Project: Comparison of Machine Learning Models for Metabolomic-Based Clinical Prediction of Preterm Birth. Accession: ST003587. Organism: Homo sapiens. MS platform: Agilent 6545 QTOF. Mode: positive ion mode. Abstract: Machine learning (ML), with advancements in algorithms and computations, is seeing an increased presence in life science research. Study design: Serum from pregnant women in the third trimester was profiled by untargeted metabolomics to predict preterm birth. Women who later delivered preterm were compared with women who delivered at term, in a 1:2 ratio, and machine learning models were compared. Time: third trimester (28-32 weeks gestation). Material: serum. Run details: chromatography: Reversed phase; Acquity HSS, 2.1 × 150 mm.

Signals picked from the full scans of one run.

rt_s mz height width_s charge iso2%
263 528.288 6.7e2 16 - -
263 213.110 4.4e3 4 - -
263 303.140 3.2e3 7 1 -
263 451.213 7.5e2 4 - -
264 498.275 6.5e2 23 - -
264 150.091 1.0e3 3 - -
264 161.057 8.3e2 3 - -
264 235.070 7.9e2 3 - -
264 293.083 7.2e2 2 - -
264 525.268 6.3e2 9 - -
264 377.175 1.2e3 4 - -
265 477.305 3.0e3 10 1 -
265 493.222 6.4e2 4 3 -
265 972.558 3.8e3 12 - -
265 739.329 3.3e3 3 2 -
265 497.272 2.1e3 22 - -
265 848.486 1.5e3 26 - -
265 505.871 1.1e3 3 3 -
265 303.167 1.0e3 13 - -
265 750.319 6.8e2 4 2 -
265 419.512 6.7e2 4 3 -
265 609.789 2.5e3 3 2 -
265 172.133 9.5e2 3 - -
265 111.116 8.1e2 3 - -
266 255.120 1.4e3 7 - -
266 747.419 6.2e2 12 - -
266 223.093 3.9e3 6 - -
266 225.073 2.0e3 6 - -
266 516.758 1.3e3 3 2 -
266 183.101 7.9e2 5 - -
266 615.846 7.0e2 11 - -
266 749.382 4.2e3 3 1 10
266 263.115 8.7e2 3 3 -
266 394.167 6.2e2 4 2 -
267 506.277 1.3e3 13 2 -
267 171.099 1.1e3 4 - -
267 663.381 9.2e2 8 - -
267 486.280 1.0e3 13 1 -
267 242.149 5.9e2 3 - -
267 892.512 1.3e3 20 - -
267 666.380 6.4e2 23 - -
267 476.299 6.0e2 4 - -
268 497.773 1.0e3 13 - -
268 874.502 2.9e3 15 1 -
268 193.083 2.6e3 5 1 -
268 285.130 2.6e3 3 - -
268 258.130 8.7e2 9 - -
268 257.098 7.5e2 6 - -
268 486.782 6.5e2 10 2 -
268 281.135 6.0e2 4 - -
268 207.098 2.4e3 4 - -
268 241.104 2.1e3 5 - -
268 209.114 1.4e3 4 - -
268 475.290 1.3e3 12 2 -
268 254.174 1.1e3 4 - -
268 562.312 8.7e2 16 2 -
269 973.562 1.1e3 14 - -
269 808.830 7.1e2 3 2 -
269 407.223 2.2e3 4 1 -
269 251.089 8.4e2 4 - -
269 175.079 7.7e2 2 - -
269 126.091 7.0e2 5 - -
269 240.180 1.2e3 4 - -
270 185.128 3.2e3 3 1 -
270 267.119 2.3e3 4 - -
270 344.193 8.2e2 5 - -
270 483.286 6.3e2 12 2 -
270 254.135 1.5e3 3 - -
270 511.287 1.2e3 18 - -
270 849.488 7.3e2 27 - -
270 289.153 6.2e2 2 - -
270 583.824 6.1e2 16 2 -
271 175.076 1.3e3 3 - -
271 531.325 7.3e2 12 - -
271 927.528 6.2e2 23 - -
271 260.154 8.1e2 10 - -
271 174.127 3.2e3 7 1 -
271 553.307 1.5e3 13 2 -
272 197.115 1.2e3 5 - -
272 161.057 6.2e2 3 - -
272 566.329 3.6e3 11 - -
272 561.811 1.4e3 14 - -
272 186.112 6.1e2 4 - -
272 552.806 1.9e3 12 - -
272 504.278 7.3e2 14 2 -
272 289.160 6.8e2 4 - -
273 608.340 2.3e3 18 - -
273 166.086 7.2e2 3 - -
273 959.555 9.8e2 23 - -
273 731.407 7.2e2 17 1 -
273 857.486 6.8e2 10 - -
274 530.823 1.1e3 11 - -
274 253.141 8.8e2 6 - -
274 542.314 6.4e2 13 - -
274 295.114 6.2e2 6 - -
274 229.106 2.9e3 5 1 -
274 248.124 1.2e3 3 - -
274 170.117 8.8e2 4 - -
274 129.091 7.2e2 6 - -
274 142.122 6.7e2 3 - -
274 269.098 3.5e3 3 1 -
274 588.373 3.1e3 4 1 -
274 386.204 2.6e3 5 1 -
274 985.570 2.0e3 13 1 -
274 617.345 1.5e3 14 2 -
274 608.841 1.5e3 12 2 -
274 567.328 1.2e3 11 - -
274 163.549 7.8e2 3 - -
274 586.859 7.2e2 10 - -
275 294.690 1.3e3 4 - -
275 224.127 1.2e3 3 - -
275 313.664 8.8e2 5 2 -
275 541.814 8.5e2 11 - -
275 218.175 2.1e3 3 1 -
275 358.209 1.3e3 5 1 -
275 273.130 1.2e3 15 - -
275 476.267 8.3e2 13 - -
275 842.475 6.3e2 14 - -
276 257.135 2.8e3 3 1 -
276 586.357 9.7e2 13 - -
276 525.287 4.5e3 3 1 -
276 283.164 1.0e3 3 - -
276 324.142 7.6e2 6 - -
276 695.392 6.6e2 17 - -
276 199.131 1.3e3 4 - -
277 597.849 6.0e2 10 - -
277 347.166 2.5e3 6 1 -
277 402.234 2.3e3 4 - -
277 481.274 7.8e2 7 - -
277 128.107 1.7e3 4 - -
277 104.043 1.0e3 4 - -
278 929.544 3.9e3 12 - -
278 193.083 2.1e3 4 - -
278 331.209 1.9e3 2 - -
278 117.549 1.8e3 4 - -
278 239.070 1.2e3 3 - -
278 265.103 8.7e2 8 - -
278 145.101 8.5e2 6 - -
278 694.892 6.3e2 18 1 -
278 311.079 1.5e3 6 - -
278 150.089 1.4e3 4 - -
278 227.089 9.8e2 4 - -
278 58.065 9.1e2 3 - -
278 211.143 7.4e2 3 - -
278 98.975 6.4e2 4 - -
278 119.086 6.1e2 12 - -
278 124.036 1.7e3 5 - -
278 149.095 8.9e2 4 - -
278 559.813 6.6e2 15 - -
279 144.549 2.9e3 6 - -
279 663.874 1.8e3 13 2 -
279 451.249 1.3e3 4 - -
279 469.276 9.8e2 6 - -
279 616.342 7.0e2 24 - -
279 153.554 6.3e2 4 - -
279 239.088 3.8e3 4 1 -
279 225.073 3.7e3 4 1 -
279 930.547 1.8e3 12 - -
279 221.077 1.0e3 4 - -
279 203.044 9.3e2 3 - -
279 192.101 8.5e2 4 - -
279 173.096 6.1e2 7 - -
279 652.882 6.0e2 13 1 -
279 139.075 6.0e2 4 - -
279 641.891 8.2e2 10 - -
279 234.122 7.7e2 3 - -
279 805.450 6.0e2 16 - -
280 671.876 7.2e2 22 2 -
280 195.099 4.3e3 5 - -
280 672.879 1.4e3 13 2 -
280 243.113 6.1e2 3 - -
281 183.062 4.4e3 3 - -
281 615.346 7.6e2 16 - -
281 642.390 6.1e2 13 - -
281 233.114 1.6e3 3 - -
281 664.877 7.0e2 13 - -
281 728.412 1.9e3 11 - -
281 205.044 1.2e3 3 - -
281 120.531 7.7e2 3 - -
281 734.421 7.4e2 21 - -
281 275.124 6.9e2 3 - -
281 931.542 6.7e2 14 - -
282 279.119 1.2e3 6 - -
282 283.151 2.2e3 6 - -
282 719.408 2.2e3 15 2 -
282 699.439 1.1e3 11 1 -
282 261.157 6.8e2 4 - -
282 211.057 6.0e2 4 - -
282 291.080 1.3e3 4 - -
282 350.224 1.2e3 12 - -
282 622.355 9.7e2 20 - -
282 285.064 9.1e2 3 - -
282 531.801 7.9e2 13 - -
282 679.886 7.8e2 12 2 -
282 623.353 6.5e2 20 - -
282 283.007 6.2e2 3 - -
282 285.005 6.1e2 3 - -
283 163.549 4.5e3 4 2 -
283 386.203 3.3e3 3 1 -
283 471.736 3.2e3 3 2 -
283 143.036 2.7e3 3 - -
283 257.135 2.5e3 4 1 -
283 728.914 1.4e3 9 2 -
283 298.127 7.4e2 4 - -
283 369.197 6.4e2 12 - -
283 213.073 8.3e2 5 - -
283 670.881 7.9e2 13 - -
283 189.059 7.6e2 4 - -
283 143.118 7.6e2 3 - -
283 697.423 6.8e2 12 - -
283 569.313 3.3e3 3 1 -
283 727.410 1.2e3 16 2 -
283 733.422 6.6e2 24 - -
283 211.131 6.2e2 4 - -
283 750.927 6.2e2 16 - -
284 335.135 3.1e3 3 1 -
284 103.054 1.6e3 3 - -
284 783.947 1.6e3 10 1 -
284 774.942 1.6e3 11 2 -
284 587.336 9.9e2 11 2 -
284 783.444 7.7e2 13 - -
284 452.735 7.3e2 5 2 -
284 283.114 1.3e3 7 - -
284 861.995 7.5e2 10 - -
284 701.787 6.8e2 3 2 -
284 219.098 1.6e3 3 - -
284 805.960 7.4e2 13 2 -
285 945.564 1.6e3 16 - -
285 726.916 6.8e2 20 - -
285 838.978 6.6e2 14 - -
285 608.756 2.6e3 3 2 -
285 411.495 1.7e3 4 3 -
285 784.448 1.4e3 11 1 -
285 616.738 9.5e2 3 2 -
285 782.944 9.0e2 15 - -
285 216.099 6.4e2 5 - -
285 597.765 2.9e3 3 2 -
285 677.397 2.6e3 12 1 22
285 156.138 9.9e2 3 - -
285 343.135 9.7e2 4 - -
285 921.429 8.0e2 4 - -
285 461.217 7.5e2 4 2 -
285 416.749 6.6e2 11 - -
285 427.740 6.5e2 9 - -
285 619.746 6.3e2 2 2 -
286 383.130 4.3e3 4 1 -
286 544.712 1.3e3 3 2 -
286 253.140 1.1e3 4 - -
286 830.476 1.8e3 13 1 -
286 405.758 1.1e3 11 2 -
286 592.345 9.4e2 6 1 -
286 361.147 8.0e2 5 - -
286 451.215 6.5e2 3 - -
286 790.456 6.4e2 18 2 -
286 525.739 3.3e3 3 2 -
286 414.234 1.1e3 21 - -
286 536.729 1.1e3 4 2 -
286 896.017 6.8e2 12 - -
286 580.259 6.5e2 4 - -
287 363.477 2.0e3 3 3 -
287 554.249 1.6e3 3 2 -
287 251.174 9.0e2 4 - -
287 781.949 7.8e2 15 - -
287 239.088 2.0e3 4 - -
287 830.977 1.5e3 11 2 -
287 382.485 1.1e3 3 3 -
287 573.223 7.4e2 3 2 -
287 839.481 1.7e3 12 2 -
287 895.014 1.3e3 12 2 -
287 838.479 8.9e2 17 - -
287 791.456 6.8e2 16 3 -
288 391.192 1.8e3 6 - -
288 126.091 1.6e3 3 - -
288 642.870 7.8e2 13 2 -
288 685.355 7.3e2 6 - -
288 698.904 6.8e2 14 2 -
288 261.066 6.6e2 4 - -
288 726.414 8.8e2 16 - -
288 894.013 7.1e2 15 2 -
288 792.401 6.5e2 6 - -
288 449.837 3.3e3 3 3 -
288 674.252 2.1e3 4 2 -
288 345.150 1.6e3 4 1 -
288 886.010 1.1e3 12 - -
288 677.259 1.1e3 3 2 -
289 269.135 3.8e3 5 - -
289 864.407 2.3e3 3 1 -
289 685.102 9.8e2 3 - -
289 837.984 7.1e2 18 - -
289 301.456 6.9e2 3 3 -
289 306.205 2.4e3 3 1 -
289 791.998 1.4e3 4 - -
289 565.224 1.3e3 3 2 -
289 676.669 1.2e3 3 3 -
289 792.198 1.1e3 5 - -
289 432.707 1.1e3 4 2 -
289 451.681 8.1e2 3 2 -
289 389.801 8.0e2 3 - -
289 584.196 6.4e2 3 2 -
289 161.057 6.3e2 3 - -
289 886.512 1.4e3 11 2 -
289 941.543 1.3e3 13 1 -
289 576.215 1.2e3 3 2 -
289 215.125 8.4e2 5 - -
290 613.338 1.6e3 3 1 -
290 951.050 1.3e3 10 - -
290 580.344 9.3e2 8 1 -
290 538.808 1.5e3 17 - -
290 318.164 1.4e3 3 2 -
290 95.085 1.2e3 5 - -
290 272.184 9.8e2 5 - -
290 698.404 9.1e2 15 - -
290 311.079 7.3e2 3 - -
290 788.465 1.6e3 15 1 -
290 594.343 1.6e3 16 - -
290 144.549 1.2e3 3 - -
290 917.527 7.1e2 16 - -
290 275.124 6.5e2 5 - -
291 123.080 2.4e3 3 - -
291 224.125 1.2e3 3 - -
291 455.261 7.9e2 3 - -
291 120.034 7.0e2 3 - -
291 461.794 6.6e2 13 - -
291 483.274 1.4e3 15 - -
291 140.546 9.3e2 3 - -
291 263.085 9.3e2 4 - -
291 837.482 8.5e2 16 - -
291 753.937 7.2e2 14 2 -
291 201.111 2.2e3 4 - -
291 151.075 1.4e3 3 - -
291 950.548 1.3e3 12 1 -
291 942.045 1.1e3 11 1 -
291 172.133 8.8e2 7 - -
291 183.101 8.0e2 4 - -
291 949.548 7.0e2 20 2 -
291 297.179 7.0e2 5 - -
292 461.292 1.1e3 11 - -
292 247.055 8.7e2 5 - -
292 997.078 8.0e2 12 - -
292 846.505 3.2e3 18 1 15
292 957.571 2.1e3 16 1 -
292 483.776 7.6e2 15 - -
292 212.125 9.4e2 7 - -
292 902.522 7.1e2 16 - -
292 844.490 6.1e2 28 - -
292 949.052 6.0e2 21 - -
293 372.224 1.3e3 4 - -
293 525.302 1.1e3 18 - -
293 997.579 1.0e3 13 1 -
293 472.283 7.6e2 13 - -
293 352.164 2.0e3 4 1 -
293 809.472 9.1e2 11 2 -
293 650.879 5.9e2 21 - -
294 181.083 4.1e3 4 - -
294 317.155 1.7e3 9 - -
294 140.107 1.1e3 3 - -
294 703.413 1.0e3 11 - -
294 257.135 8.2e2 3 - -
294 998.080 7.0e2 12 2 -
294 655.734 6.2e2 11 - -
294 227.088 6.1e2 13 - -
294 737.437 6.0e2 14 - -
294 315.136 1.2e3 4 - -
294 893.018 7.2e2 14 2 -
294 162.089 6.3e2 3 - -
294 153.054 2.6e3 4 1 -
294 539.311 1.3e3 11 - -
294 594.844 1.1e3 16 - -
294 182.087 1.0e3 9 - -
295 239.124 3.1e3 4 1 -
295 516.826 8.3e2 14 2 -
295 899.532 1.1e3 16 - -
295 483.288 1.1e3 3 - -
295 636.371 7.9e2 17 - -
295 583.350 7.5e2 12 - -
295 865.505 7.2e2 12 2 -
296 217.154 2.9e3 3 1 -
296 243.119 2.8e3 8 1 -
296 705.412 1.7e3 15 - -
296 182.190 1.5e3 4 - -
296 649.876 1.5e3 16 - -
296 268.151 1.1e3 4 - -
296 527.817 6.4e2 12 - -
296 921.039 6.3e2 11 2 -
296 337.111 6.3e2 3 - -
296 340.177 1.9e3 3 2 -
296 971.371 8.7e2 4 1 -
296 900.528 8.5e2 20 - -
296 657.370 8.0e2 3 1 -
296 297.094 7.0e2 4 - -
296 199.094 1.7e3 3 - -
296 486.189 1.2e3 3 2 -
297 865.003 6.6e2 13 1 -
297 178.086 1.1e3 4 - -
297 572.360 6.8e2 14 - -
297 435.218 1.2e3 6 - -
297 238.143 7.1e2 4 - -
298 650.380 1.4e3 15 1 -
298 169.086 9.8e2 4 - -
298 197.116 6.6e2 3 - -
